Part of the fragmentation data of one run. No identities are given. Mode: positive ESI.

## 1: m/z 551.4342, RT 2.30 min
- top (over 70%): 524.371
- mid (10 to 30%): 184.072, 546.349
- low (up to 10%): 195.035, 313.204, 487.280, 491.226, 506.369, 546.374

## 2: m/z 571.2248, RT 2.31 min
- top (over 70%): 524.371
- high (30 to 70%): 511.206
- mid (10 to 30%): 184.072, 314.984, 487.279, 546.348, 571.225
- low (up to 10%): 195.036, 217.015, 295.198, 313.203, 341.302, 489.224, 506.363, 511.150, 551.430

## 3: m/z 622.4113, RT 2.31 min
- top (over 70%): 511.205, 524.374
- high (30 to 70%): 546.354, 571.227, 622.404
- mid (10 to 30%): 184.073, 314.985, 562.313, 571.464
- low (up to 10%): 217.019, 377.266, 428.373, 487.283, 489.222, 546.398, 551.315, 571.198, 589.234

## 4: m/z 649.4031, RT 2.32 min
- top (over 70%): 622.347, 649.406
- high (30 to 70%): 511.205, 524.375, 622.396
- mid (10 to 30%): 341.300, 428.375, 571.225, 604.376, 622.047
- low (up to 10%): 184.073, 314.982, 319.192, 445.019, 446.028, 545.029, 546.353, 589.185

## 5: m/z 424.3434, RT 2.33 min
- top (over 70%): 405.299, 424.341
- mid (10 to 30%): 195.035, 239.149, 313.255, 405.252, 407.339
- low (up to 10%): 59.063, 85.030, 149.022, 201.163, 211.032, 295.243, 405.357

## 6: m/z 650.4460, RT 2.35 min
- top (over 70%): 650.436
- high (30 to 70%): 184.072, 429.377
- mid (10 to 30%): 391.281, 450.354
- low (up to 10%): 450.376

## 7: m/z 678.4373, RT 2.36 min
- top (over 70%): 650.441
- mid (10 to 30%): 184.072, 429.377, 618.184
- low (up to 10%): 450.357, 484.129

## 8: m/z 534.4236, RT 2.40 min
- top (over 70%): 410.375, 534.427
- mid (10 to 30%): 59.063

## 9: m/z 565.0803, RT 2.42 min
- top (over 70%): 371.054
- high (30 to 70%): 527.380
- mid (10 to 30%): 195.035, 329.007
- low (up to 10%): 310.997, 509.366, 565.081

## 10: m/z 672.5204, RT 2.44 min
- top (over 70%): 524.372
- high (30 to 70%): 672.527
- mid (10 to 30%): 487.281, 546.355, 614.185, 631.328
- low (up to 10%): 184.072, 506.362, 531.373, 546.388, 582.409, 613.360, 631.164, 631.187, 631.369, 655.502

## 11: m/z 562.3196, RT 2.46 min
- top (over 70%): 546.354
- high (30 to 70%): 487.281
- low (up to 10%): 341.305

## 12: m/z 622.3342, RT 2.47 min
- top (over 70%): 622.340
- high (30 to 70%): 487.281, 546.352, 562.326
- mid (10 to 30%): 184.073
- low (up to 10%): 104.108, 447.217, 477.231, 503.257, 506.293, 562.221

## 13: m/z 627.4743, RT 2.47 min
- top (over 70%): 622.340
- high (30 to 70%): 622.408, 627.472
- mid (10 to 30%): 184.072, 506.292, 546.356, 562.321
- low (up to 10%): 487.284

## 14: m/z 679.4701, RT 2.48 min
- top (over 70%): 622.337, 627.468
- high (30 to 70%): 622.412, 679.471
- mid (10 to 30%): 184.072, 487.275, 503.374, 506.293, 546.354, 562.327, 661.424
- low (up to 10%): 341.305, 485.114, 619.153, 619.183, 619.224, 627.333, 627.356

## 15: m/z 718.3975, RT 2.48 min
- top (over 70%): 524.373
- mid (10 to 30%): 184.072, 622.343, 622.417, 627.476, 679.474
- low (up to 10%): 503.370, 506.363, 619.229, 679.384, 679.430

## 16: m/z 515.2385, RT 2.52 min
- top (over 70%): 515.240
- high (30 to 70%): 341.305, 482.324
- mid (10 to 30%): 269.004, 464.316
- low (up to 10%): 148.888, 232.984, 250.993, 310.310, 421.270

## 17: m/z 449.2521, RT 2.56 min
- top (over 70%): 449.258
- high (30 to 70%): 59.063
- mid (10 to 30%): 255.002, 431.026
- low (up to 10%): 184.072, 195.036, 262.837, 273.009, 330.933, 388.973, 389.221

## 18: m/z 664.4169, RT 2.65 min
- top (over 70%): 581.243, 637.305
- high (30 to 70%): 664.420
- mid (10 to 30%): 184.073, 525.180
- low (up to 10%): 337.026, 393.086, 469.116

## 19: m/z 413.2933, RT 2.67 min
- top (over 70%): 354.338, 413.295
- high (30 to 70%): 59.063, 319.301, 336.327
- mid (10 to 30%): 301.290, 337.312, 355.321
- low (up to 10%): 60.067, 228.196, 232.980, 250.992, 269.004, 293.007, 311.015, 367.251, 369.269, 395.283

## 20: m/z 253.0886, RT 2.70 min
- top (over 70%): 195.036
- high (30 to 70%): 59.063, 116.969
- low (up to 10%): 237.082, 253.089

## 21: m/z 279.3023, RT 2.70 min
- top (over 70%): 195.036
- mid (10 to 30%): 149.023, 201.046, 253.087
- low (up to 10%): 158.996

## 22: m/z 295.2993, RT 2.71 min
- top (over 70%): 195.035, 237.083, 282.281
- mid (10 to 30%): 116.967, 247.242, 265.254, 295.301
- low (up to 10%): 279.093

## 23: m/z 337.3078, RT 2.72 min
- top (over 70%): 237.082, 282.279, 337.308
- high (30 to 70%): 195.036, 279.096, 319.307, 320.305
- mid (10 to 30%): 59.064, 143.155, 265.257, 295.036, 295.304, 301.290, 302.293
- low (up to 10%): 143.117, 201.047, 253.020, 295.147

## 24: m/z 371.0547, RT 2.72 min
- top (over 70%): 195.036, 371.055
- high (30 to 70%): 337.311
- mid (10 to 30%): 282.283, 310.997, 329.007, 336.327
- low (up to 10%): 59.064, 116.968, 184.856, 237.082, 268.948, 279.092, 295.040, 319.299, 320.301, 353.038

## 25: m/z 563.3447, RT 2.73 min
- top (over 70%): 195.035, 371.054
- high (30 to 70%): 563.341
- mid (10 to 30%): 310.997, 329.006, 337.302
- low (up to 10%): 184.857, 247.240, 268.949, 269.004, 282.275, 319.295, 320.298, 336.328, 337.326, 353.046, 371.254, 503.237

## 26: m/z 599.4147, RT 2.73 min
- top (over 70%): 371.051, 563.351
- high (30 to 70%): 195.035, 599.419
- mid (10 to 30%): 59.063, 282.281, 329.007, 411.308
- low (up to 10%): 311.001, 337.306, 369.285, 371.088, 371.242, 503.239, 523.348, 523.364, 539.188

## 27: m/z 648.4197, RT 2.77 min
- top (over 70%): 538.388, 648.426
- high (30 to 70%): 184.073
- low (up to 10%): 520.380

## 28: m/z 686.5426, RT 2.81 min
- top (over 70%): 686.541
- high (30 to 70%): 319.286
- mid (10 to 30%): 669.517
- low (up to 10%): 177.111, 184.073, 221.138, 343.319, 405.357, 422.337, 422.384, 459.283

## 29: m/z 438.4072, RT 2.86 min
- top (over 70%): 438.404
- high (30 to 70%): 239.149
- mid (10 to 30%): 59.063, 421.351
- low (up to 10%): 89.061, 149.025, 184.075, 380.350, 397.256, 403.344

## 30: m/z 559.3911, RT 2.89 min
- top (over 70%): 311.296, 430.391
- low (up to 10%): 59.063

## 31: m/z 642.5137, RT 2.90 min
- top (over 70%): 642.515
- high (30 to 70%): 430.389, 559.399
- mid (10 to 30%): 311.295, 625.494
- low (up to 10%): 177.111, 415.253, 559.147, 559.234, 559.317, 559.364, 559.453, 559.494, 581.187

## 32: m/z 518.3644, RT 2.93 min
- top (over 70%): 466.331
- high (30 to 70%): 294.316
- mid (10 to 30%): 159.065, 312.327, 381.301, 448.320
- low (up to 10%): 518.368

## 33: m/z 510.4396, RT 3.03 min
- top (over 70%): 493.410, 510.436
- high (30 to 70%): 311.295, 400.378
- mid (10 to 30%): 184.073, 283.175
- low (up to 10%): 177.112, 299.294, 400.341, 492.346

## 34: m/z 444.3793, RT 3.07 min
- top (over 70%): 311.296
- high (30 to 70%): 59.063
- mid (10 to 30%): 184.073, 427.307
- low (up to 10%): 315.180, 328.224

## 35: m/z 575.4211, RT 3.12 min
- top (over 70%): 575.422
- mid (10 to 30%): 59.063, 387.305, 499.357, 517.369
- low (up to 10%): 310.275, 327.079, 383.141, 439.206, 573.609

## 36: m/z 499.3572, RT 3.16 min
- top (over 70%): 327.290
- mid (10 to 30%): 253.253, 345.301, 499.357
- low (up to 10%): 271.265, 451.204, 458.243

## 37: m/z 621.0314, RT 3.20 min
- top (over 70%): 327.221, 443.269
- high (30 to 70%): 309.211
- mid (10 to 30%): 341.236, 383.248, 427.014, 445.023, 603.028
- low (up to 10%): 323.225, 342.917, 345.231

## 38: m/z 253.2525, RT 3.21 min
- top (over 70%): 195.036
- high (30 to 70%): 59.064, 116.968

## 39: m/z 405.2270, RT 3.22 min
- top (over 70%): 367.283
- mid (10 to 30%): 323.226, 341.236
- low (up to 10%): 195.035, 405.230

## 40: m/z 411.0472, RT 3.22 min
- top (over 70%): 217.018
- mid (10 to 30%): 341.236, 367.282, 411.047
- low (up to 10%): 323.227

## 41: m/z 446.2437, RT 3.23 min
- top (over 70%): 217.018
- mid (10 to 30%): 405.228, 411.049
- low (up to 10%): 323.226, 341.238, 446.240

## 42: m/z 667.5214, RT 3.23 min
- top (over 70%): 667.516
- mid (10 to 30%): 217.018, 309.209, 327.221
- low (up to 10%): 323.227, 341.237, 345.226, 364.253, 367.281, 383.250, 405.230, 411.046, 423.243, 446.244, 446.265, 446.380, 446.402, 607.248

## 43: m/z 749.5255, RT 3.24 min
- top (over 70%): 667.519
- mid (10 to 30%): 327.221, 689.502, 749.525
- low (up to 10%): 217.018, 309.211, 341.240, 405.230, 446.246, 465.249

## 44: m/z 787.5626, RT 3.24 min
- top (over 70%): 667.517
- high (30 to 70%): 689.500, 749.234, 749.523
- mid (10 to 30%): 184.073, 327.220, 443.269, 465.248
- low (up to 10%): 309.211, 341.233, 383.251, 405.229, 615.470, 667.366, 707.504, 749.467, 749.497, 787.569

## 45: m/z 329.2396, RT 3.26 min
- top (over 70%): 284.296, 329.242
- mid (10 to 30%): 195.034, 311.297
- low (up to 10%): 59.063, 59.068, 173.125, 209.091, 227.104, 266.284, 269.086, 310.308, 312.299

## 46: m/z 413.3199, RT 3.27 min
- top (over 70%): 269.004, 311.015, 334.312, 413.320
- high (30 to 70%): 148.889, 250.994, 317.283, 336.294
- mid (10 to 30%): 146.873, 149.075, 232.981, 287.016, 293.004, 329.013, 329.198, 329.242, 334.200, 353.060

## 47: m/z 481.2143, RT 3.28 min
- top (over 70%): 413.319
- high (30 to 70%): 269.004, 311.017, 317.284, 334.310, 481.218
- mid (10 to 30%): 149.071, 250.992, 293.004, 336.288, 353.239, 413.258
- low (up to 10%): 217.018, 219.112, 294.271, 325.034, 328.290, 353.062

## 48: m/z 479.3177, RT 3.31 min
- top (over 70%): 444.382
- mid (10 to 30%): 59.063, 479.323
- low (up to 10%): 311.297, 328.224, 444.272, 461.387

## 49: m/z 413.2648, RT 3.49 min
- top (over 70%): 284.294, 413.267
- high (30 to 70%): 311.014
- mid (10 to 30%): 232.982, 250.993, 269.004, 293.004
- low (up to 10%): 148.888, 217.016, 287.014, 301.140, 329.027, 353.062

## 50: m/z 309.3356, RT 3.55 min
- top (over 70%): 267.151
- high (30 to 70%): 59.063, 67.054, 146.875, 149.024, 183.111
- mid (10 to 30%): 148.952, 155.082, 223.941, 226.188
- low (up to 10%): 83.087, 165.099

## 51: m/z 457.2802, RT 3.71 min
- top (over 70%): 401.225
- high (30 to 70%): 345.161
- mid (10 to 30%): 59.063, 289.099, 314.986, 323.227, 341.235, 341.306, 396.988
- low (up to 10%): 267.268, 332.999, 359.175, 359.246, 359.312, 359.375, 397.262, 399.247

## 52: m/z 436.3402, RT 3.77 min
- top (over 70%): 149.024, 436.335
- high (30 to 70%): 184.072, 391.286
- mid (10 to 30%): 167.032, 195.034, 242.295, 335.055, 353.190, 419.299, 419.386
- low (up to 10%): 250.992, 279.157, 308.961, 351.206

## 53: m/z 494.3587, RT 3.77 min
- top (over 70%): 494.360
- mid (10 to 30%): 322.350, 340.353, 419.369, 434.023, 436.300, 436.345, 476.357
- low (up to 10%): 149.020, 184.073, 322.365, 353.155, 353.182, 391.287, 434.299, 436.265, 436.426, 476.332

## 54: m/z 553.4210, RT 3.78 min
- top (over 70%): 553.422
- high (30 to 70%): 59.063, 494.362
- low (up to 10%): 184.073, 195.039, 322.346, 340.354, 374.278, 420.322, 433.023, 434.297, 436.283, 436.353, 476.349

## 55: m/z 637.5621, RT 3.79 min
- top (over 70%): 553.421
- high (30 to 70%): 637.564
- mid (10 to 30%): 494.363
- low (up to 10%): 59.065, 226.179, 244.191, 336.329, 579.501

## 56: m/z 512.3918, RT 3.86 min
- top (over 70%): 358.308
- high (30 to 70%): 274.976
- mid (10 to 30%): 256.963, 292.987, 421.368
- low (up to 10%): 341.095, 363.324, 379.356, 409.994, 431.361, 449.373, 467.371, 477.374, 495.376, 512.395

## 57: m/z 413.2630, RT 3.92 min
- top (over 70%): 413.268
- high (30 to 70%): 311.016
- mid (10 to 30%): 250.994, 269.005, 293.005
- low (up to 10%): 59.063, 146.873, 148.889, 217.017, 218.022, 219.022, 232.983, 287.017, 301.142, 329.028, 352.945, 353.060, 395.357

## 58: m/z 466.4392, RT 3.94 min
- top (over 70%): 59.063
- mid (10 to 30%): 184.074, 195.037, 230.954, 347.184
- low (up to 10%): 431.385

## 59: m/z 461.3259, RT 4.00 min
- top (over 70%): 461.325
- high (30 to 70%): 423.325
- mid (10 to 30%): 165.090, 383.336, 398.341, 417.334
- low (up to 10%): 195.038, 205.122, 217.121, 233.002, 341.252, 365.325, 381.265, 401.344, 405.368, 423.215, 423.258, 423.391

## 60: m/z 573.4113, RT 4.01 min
- top (over 70%): 461.325
- high (30 to 70%): 573.413
- mid (10 to 30%): 59.063, 417.331, 423.327
- low (up to 10%): 195.037, 383.329, 398.342, 401.335, 461.391

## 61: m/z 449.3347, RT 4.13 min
- top (over 70%): 59.063, 149.022, 449.337
- high (30 to 70%): 391.287
- mid (10 to 30%): 167.034, 195.036, 255.003, 279.158, 312.301, 431.025
- low (up to 10%): 196.039, 330.937, 346.928, 373.065, 374.335, 388.973, 390.979, 391.233

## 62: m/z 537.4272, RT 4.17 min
- top (over 70%): 479.373, 537.424
- mid (10 to 30%): 59.063, 419.350, 461.366
- low (up to 10%): 195.036, 238.998, 279.198, 293.211, 307.227, 321.242, 335.262, 391.322, 479.278

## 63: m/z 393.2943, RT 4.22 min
- top (over 70%): 393.298
- high (30 to 70%): 149.023, 371.055
- mid (10 to 30%): 195.035, 329.008, 371.317
- low (up to 10%): 150.026, 151.028, 167.033, 217.017, 241.178, 259.190, 268.950, 269.007, 293.009, 310.995, 353.049, 371.387

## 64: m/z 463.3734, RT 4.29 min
- top (over 70%): 463.379
- mid (10 to 30%): 415.358, 445.366
- low (up to 10%): 139.075, 175.147, 177.090, 195.038, 269.144, 319.296, 339.304, 347.329, 373.308, 381.263, 397.350, 415.211, 415.282, 417.371, 427.354

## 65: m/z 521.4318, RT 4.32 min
- top (over 70%): 377.273
- mid (10 to 30%): 395.285, 521.428
- low (up to 10%): 59.063, 274.975

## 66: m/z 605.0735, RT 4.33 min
- top (over 70%): 217.017
- high (30 to 70%): 377.273, 411.046
- mid (10 to 30%): 521.430, 605.075
- low (up to 10%): 395.285, 429.044, 521.373, 587.052

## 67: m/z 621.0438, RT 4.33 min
- top (over 70%): 445.022, 621.040
- high (30 to 70%): 217.017, 411.047, 427.013, 603.028
- mid (10 to 30%): 342.918, 377.273, 587.054, 605.067
- low (up to 10%): 146.873, 232.983, 250.993, 269.005, 324.907, 360.926, 429.041, 521.431

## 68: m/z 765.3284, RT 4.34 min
- top (over 70%): 765.330
- high (30 to 70%): 427.011, 445.021
- mid (10 to 30%): 621.039
- low (up to 10%): 342.917, 360.929, 571.302, 603.030

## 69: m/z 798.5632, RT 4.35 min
- top (over 70%): 798.562
- high (30 to 70%): 765.332, 780.554
- mid (10 to 30%): 184.073, 445.022
- low (up to 10%): 427.011

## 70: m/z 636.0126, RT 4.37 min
- top (over 70%): 441.988, 618.006
- high (30 to 70%): 636.018
- mid (10 to 30%): 357.895
- low (up to 10%): 373.887, 459.999, 515.902

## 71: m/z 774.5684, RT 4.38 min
- top (over 70%): 756.557, 774.565
- high (30 to 70%): 184.073
- low (up to 10%): 441.987, 618.007

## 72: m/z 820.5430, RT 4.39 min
- top (over 70%): 820.555
- mid (10 to 30%): 184.073, 756.555, 774.566
- low (up to 10%): 185.077, 637.486, 679.492, 761.478, 802.512, 802.591, 817.965

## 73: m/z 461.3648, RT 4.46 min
- top (over 70%): 338.342
- high (30 to 70%): 321.317
- mid (10 to 30%): 296.334, 303.305, 443.351
- low (up to 10%): 177.055, 420.331, 461.360

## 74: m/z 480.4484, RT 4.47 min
- top (over 70%): 420.333
- high (30 to 70%): 338.344, 439.285, 443.349, 461.366
- mid (10 to 30%): 376.291, 378.321, 394.298
- low (up to 10%): 299.062, 303.308, 321.315, 360.320, 396.333, 419.347, 425.351, 438.340, 461.290, 463.378

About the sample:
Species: Rattus norvegicus
Study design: Rats received bilateral rotator cuff tears of the supraspinatus muscle. Muscle lipidomes were profiled at 0, 10, 30 and 60 days after surgery to follow changes over time.
Preparation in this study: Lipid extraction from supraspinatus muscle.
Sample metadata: time: 0 days after surgery; health: rotator cuff tear; setting: right shoulder; material: supraspinatus muscle
Project: Metabolomics Workbench ST000666 - GNPS - Rat Rotator Cuff Lipidomics
MassIVE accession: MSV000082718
